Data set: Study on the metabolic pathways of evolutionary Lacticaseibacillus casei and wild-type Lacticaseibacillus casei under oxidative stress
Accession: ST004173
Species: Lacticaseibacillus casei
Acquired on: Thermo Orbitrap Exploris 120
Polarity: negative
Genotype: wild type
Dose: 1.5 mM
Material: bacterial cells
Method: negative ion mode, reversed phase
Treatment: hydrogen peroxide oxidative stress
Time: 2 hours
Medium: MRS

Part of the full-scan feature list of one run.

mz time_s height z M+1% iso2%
656.0382 37 1.5e6 - - -
242.0797 37 1.5e6 - - -
290.0282 37 1.5e6 - - -
488.1624 37 1.4e6 - - -
378.0983 37 1.3e6 - - -
534.1355 37 1.2e6 - - -
228.0627 37 1.0e6 - - -
221.9843 37 1.0e6 - - -
446.0468 37 9.3e5 - - -
231.0275 37 8.4e5 - - -
178.9402 37 2.7e6 - - -
229.0119 37 2.2e6 - - -
287.0287 37 1.7e6 - - -
392.0597 37 1.6e6 - - -
701.1907 37 1.5e6 - - -
460.0627 37 1.5e6 - - -
326.0914 37 1.2e6 - - -
273.0493 37 1.1e6 - - -
261.0379 37 7.3e5 - - -
280.1037 38 3.0e6 - - -
297.0398 38 1.9e6 - - -
258.0386 38 1.6e6 - - -
182.0130 38 1.4e6 - - -
549.1671 38 1.2e6 - - -
255.0293 38 1.1e6 - - -
120.0383 38 9.2e5 - - -
330.0704 38 8.3e5 - - -
391.1095 38 3.1e6 - - -
539.1381 38 3.1e6 - - -
152.9959 38 3.1e6 - - -
333.0592 38 3.0e6 - - -
424.0681 38 2.9e6 1 30 -
453.1013 38 2.9e6 - - -
605.9563 38 2.0e6 - - -
307.0435 38 2.0e6 - - -
634.0561 38 1.9e6 - - -
345.1038 38 1.9e6 - - -
171.0065 38 1.9e6 - - -
292.0438 38 1.8e6 - - -
331.0882 38 1.7e6 - - -
327.0938 38 1.5e6 - - -
269.0880 38 1.5e6 - - -
291.0487 38 1.5e6 - - -
176.0564 38 1.4e6 - - -
357.1039 38 1.3e6 - - -
300.0489 38 1.3e6 - - -
344.0497 38 1.2e6 - - -
346.0446 38 1.2e6 - - -
239.0773 38 1.0e6 - - -
455.0806 38 9.4e5 - - -
361.0990 38 2.6e6 - - -
142.9751 38 2.4e6 - - -
304.0440 38 2.3e6 - - -
797.0923 38 1.9e6 - - -
85.0295 38 1.6e6 - - -
486.1242 38 1.5e6 - - -
673.1593 38 1.5e6 - - -
541.1365 38 1.3e6 - - -
268.9832 38 1.3e6 - - -
99.0087 38 1.2e6 - - -
388.1473 38 1.1e6 - - -
819.0742 38 8.1e5 - - -
925.2443 38 1.9e6 - - -
504.0523 38 1.3e6 - - -
326.9890 38 1.2e6 - - -
286.0236 38 1.1e6 - - -
463.0968 38 1.1e6 - - -
396.0827 38 1.0e6 - - -
522.0449 38 9.9e5 - - -
398.0987 39 3.0e6 - - -
484.0974 39 2.3e6 - - -
301.0441 39 2.3e6 - - -
242.0437 39 1.8e6 - - -
331.0544 39 1.6e6 - - -
365.1203 39 1.5e6 - - -
413.0744 39 1.3e6 - - -
432.1027 39 1.3e6 - - -
243.0390 39 1.0e6 - - -
275.0444 39 9.9e5 - - -
175.0248 39 8.1e5 - - -
110.9852 39 6.2e5 - - -
213.0171 39 3.5e6 - - -
781.2023 39 1.9e6 - - -
507.1566 39 1.8e6 - - -
315.0933 39 1.8e6 - - -
285.0190 39 1.7e6 - - -
159.0300 39 1.3e6 - - -
95.0138 39 1.1e6 - - -
192.0515 39 9.2e5 - - -
444.8196 39 8.2e5 - - -
125.0244 39 7.2e5 - - -
382.1036 39 3.5e6 - - -
290.0994 39 2.3e6 - - -
488.8773 39 2.2e6 - - -
360.0967 39 1.9e6 - - -
247.0936 39 1.8e6 - - -
506.0461 39 1.7e6 - - -
294.9276 39 1.7e6 - - -
672.9948 39 1.6e6 - - -
388.0761 39 1.6e6 - - -
